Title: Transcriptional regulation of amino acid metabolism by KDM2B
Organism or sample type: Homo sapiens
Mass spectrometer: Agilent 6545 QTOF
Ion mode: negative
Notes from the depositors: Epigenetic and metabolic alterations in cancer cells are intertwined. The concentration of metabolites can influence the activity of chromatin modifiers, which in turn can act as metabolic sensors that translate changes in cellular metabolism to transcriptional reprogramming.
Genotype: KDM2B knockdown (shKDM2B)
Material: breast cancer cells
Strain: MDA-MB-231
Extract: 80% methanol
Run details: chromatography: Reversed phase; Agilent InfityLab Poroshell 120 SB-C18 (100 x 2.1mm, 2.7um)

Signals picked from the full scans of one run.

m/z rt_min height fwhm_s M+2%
611.016 15.55 3.6e4 13 -
255.233 15.56 9.8e4 17 -
215.165 15.56 7.0e4 4 -
256.192 15.56 4.4e4 3 -
241.181 15.58 4.6e4 5 -
381.018 15.58 4.4e4 56 -
435.008 15.61 3.7e4 12 -
409.094 15.63 7.8e4 4 -
343.213 15.63 4.1e4 6 -
315.254 15.65 1.3e5 5 -
343.001 15.67 3.6e4 22 -
341.164 15.68 2.5e5 5 30
313.239 15.69 1.5e5 6 -
293.180 15.69 5.7e4 5 -
234.186 15.69 5.0e4 5 -
287.223 15.71 2.7e5 7 -
188.932 15.71 5.1e4 91 -
615.009 15.73 3.6e4 6 -
296.617 15.73 3.7e4 6 -
160.975 15.74 4.2e4 8 -
451.002 15.75 3.6e4 7 -
257.212 15.77 1.2e5 4 -
459.065 15.79 1.7e5 5 32
311.223 15.79 6.1e4 7 -
229.181 15.80 2.7e5 5 -
470.088 15.85 1.9e5 4 -
235.170 15.87 3.2e5 4 -
349.180 15.87 4.4e4 3 -
451.038 15.87 4.0e4 6 -
348.184 15.87 3.9e4 4 -
291.160 15.88 2.9e5 6 -
343.213 15.89 4.9e4 6 -
325.148 15.91 3.8e4 6 -
255.196 15.92 4.5e4 5 -
241.181 15.93 1.2e5 5 -
363.072 15.94 3.8e4 16 -
160.975 15.95 5.0e4 18 -
315.254 15.97 2.7e5 4 -
329.234 15.99 7.7e4 9 -
327.218 16.01 5.3e4 5 -
291.160 16.04 3.0e5 5 -
180.899 16.04 7.6e4 145 -
545.124 16.05 3.7e4 6 -
207.046 16.06 1.2e5 277 -
321.211 16.06 1.0e5 19 -
451.038 16.06 3.9e4 15 -
301.012 16.09 4.3e4 41 -
311.223 16.10 8.8e4 5 -
439.119 16.11 2.6e5 4 -
273.127 16.11 4.8e4 19 -
206.050 16.15 1.1e5 219 -
333.135 16.17 1.0e5 5 -
317.187 16.18 1.2e5 5 -
371.244 16.18 7.9e4 3 -
270.215 16.18 6.5e4 4 -
229.181 16.18 5.3e4 5 -
351.048 16.18 4.8e4 5 -
385.011 16.18 3.6e4 23 -
255.196 16.19 4.9e4 5 -
307.158 16.21 1.2e5 6 -
409.109 16.23 4.7e4 4 -
451.002 16.23 3.8e4 13 -
415.319 16.24 3.4e5 4 -
427.099 16.24 2.7e5 4 -
287.223 16.24 1.7e5 6 -
473.104 16.24 7.3e4 4 -
355.195 16.24 4.6e4 5 -
257.212 16.25 3.6e4 4 -
136.909 16.27 3.8e4 101 -
517.129 16.29 5.5e4 7 -
269.213 16.32 3.0e5 4 -
161.023 16.33 4.7e4 9 -
512.300 16.33 1.1e5 4 -
345.061 16.33 5.2e4 190 -
277.192 16.33 4.6e4 18 -
291.008 16.34 1.3e5 39 -
313.158 16.37 7.6e4 9 -
305.176 16.39 5.8e4 11 -
146.937 16.40 3.5e5 346 -
160.027 16.40 4.0e4 160 -
160.975 16.41 4.0e4 11 -
273.127 16.41 4.3e4 4 -
271.228 16.44 3.3e5 5 -
397.139 16.44 8.9e4 8 -
311.223 16.48 1.5e5 4 -
222.025 16.49 4.5e4 265 -
483.109 16.50 1.1e5 4 -
350.052 16.50 8.2e4 157 -
315.218 16.50 5.6e4 4 -
255.196 16.51 1.6e5 4 -
283.228 16.51 7.9e4 5 -
305.187 16.51 4.6e4 49 -
299.223 16.53 2.1e5 3 -
416.339 16.53 4.2e4 3 -
437.292 16.54 4.1e4 5 -
451.003 16.54 3.9e4 4 -
285.207 16.55 4.0e4 2 -
333.081 16.57 8.4e4 95 -
512.300 16.58 8.1e4 4 -
247.028 16.60 2.3e5 214 -
291.066 16.60 1.4e5 7 -
285.244 16.60 8.3e4 8 -
161.023 16.61 5.1e4 25 -
201.022 16.61 4.9e4 232 -
503.131 16.61 4.7e4 6 -
146.011 16.61 4.3e4 40 -
449.006 16.64 4.2e4 104 -
538.315 16.65 6.3e4 8 -
277.192 16.65 4.3e4 95 -
371.244 16.66 4.5e4 4 -
417.000 16.66 3.9e4 45 -
451.003 16.68 3.7e4 4 -
257.176 16.68 7.3e4 3 -
279.163 16.71 6.7e4 7 -
243.196 16.73 1.6e5 4 -
291.066 16.74 1.6e5 7 -
188.932 16.74 5.0e4 111 -
136.990 16.75 1.3e5 4 -
271.228 16.76 3.6e5 4 -
315.254 16.77 1.8e5 7 -
329.234 16.79 3.8e4 5 -
249.149 16.83 9.9e4 3 -
283.000 16.84 3.7e4 5 -
377.273 16.85 3.9e4 30 -
416.338 16.86 5.5e4 3 -
129.020 16.89 5.1e4 16 -
538.316 16.91 5.0e4 8 -
175.020 16.93 3.2e5 10 -
146.030 16.94 4.4e4 10 -
206.049 16.95 8.7e4 6 -
288.077 16.95 4.8e4 25 -
285.207 16.95 3.6e4 3 -
313.238 16.97 2.3e5 4 -
500.279 16.97 1.5e5 4 -
321.174 16.97 6.9e4 7 -
501.037 16.97 4.5e4 74 -
128.996 16.97 4.2e4 5 -
451.038 16.98 4.2e4 20 -
423.327 16.98 3.7e4 7 -
206.016 17.00 8.9e4 17 -
163.039 17.00 8.6e4 194 -
343.249 17.00 5.0e4 8 -
588.331 17.01 6.6e4 4 -
315.218 17.02 5.3e4 2 -
337.200 17.02 4.7e4 4 -
197.807 17.05 1.3e5 125 -
161.023 17.05 5.0e4 38 -
403.021 17.05 3.7e4 26 -
195.810 17.06 1.2e5 93 -
199.804 17.06 7.0e4 47 -
146.030 17.09 3.9e4 7 -
315.028 17.11 3.8e4 21 -
431.319 17.12 7.6e4 108 -
315.254 17.14 1.0e5 8 -
451.038 17.14 3.6e4 5 -
146.011 17.16 3.9e4 8 -
417.000 17.17 3.9e4 14 -
379.157 17.18 7.5e4 16 -
451.002 17.18 3.8e4 5 -
321.210 17.18 3.6e4 6 -
443.350 17.20 1.5e5 4 -
397.227 17.21 2.0e5 6 -
257.212 17.21 1.9e5 4 -
283.228 17.21 4.5e4 4 -
273.127 17.21 3.9e4 10 -
128.996 17.23 4.3e4 7 -
285.244 17.23 3.8e4 4 -
146.030 17.26 4.9e4 4 -
129.020 17.27 4.6e4 7 -
206.016 17.28 8.6e4 6 -
297.243 17.29 1.8e5 5 -
540.332 17.30 7.0e4 5 -
146.011 17.32 3.8e4 5 -
441.253 17.34 8.0e4 6 -
451.003 17.34 4.2e4 5 -
421.227 17.35 8.5e4 7 -
339.215 17.36 7.9e4 4 -
317.234 17.36 5.9e4 3 -
383.317 17.36 5.2e4 5 -
327.254 17.38 7.4e4 4 -
465.289 17.39 5.1e4 6 -
164.835 17.40 7.8e4 89 -
297.243 17.45 2.7e5 5 -
343.249 17.45 4.6e4 4 -
485.279 17.45 3.6e4 6 -
377.273 17.45 3.9e4 44 -
417.000 17.45 3.6e4 10 -
288.077 17.46 4.7e4 22 -
283.228 17.47 1.5e5 4 -
299.259 17.48 2.0e5 5 -
323.190 17.48 1.2e5 6 -
146.030 17.49 4.5e4 11 -
313.238 17.52 4.3e4 7 -
146.011 17.53 4.1e4 4 -
540.332 17.54 1.4e5 4 -
566.346 17.54 7.6e4 5 -
804.578 17.54 7.3e4 68 -
349.012 17.54 5.0e4 16 -
451.038 17.54 4.3e4 32 -
413.025 17.54 4.1e4 103 -
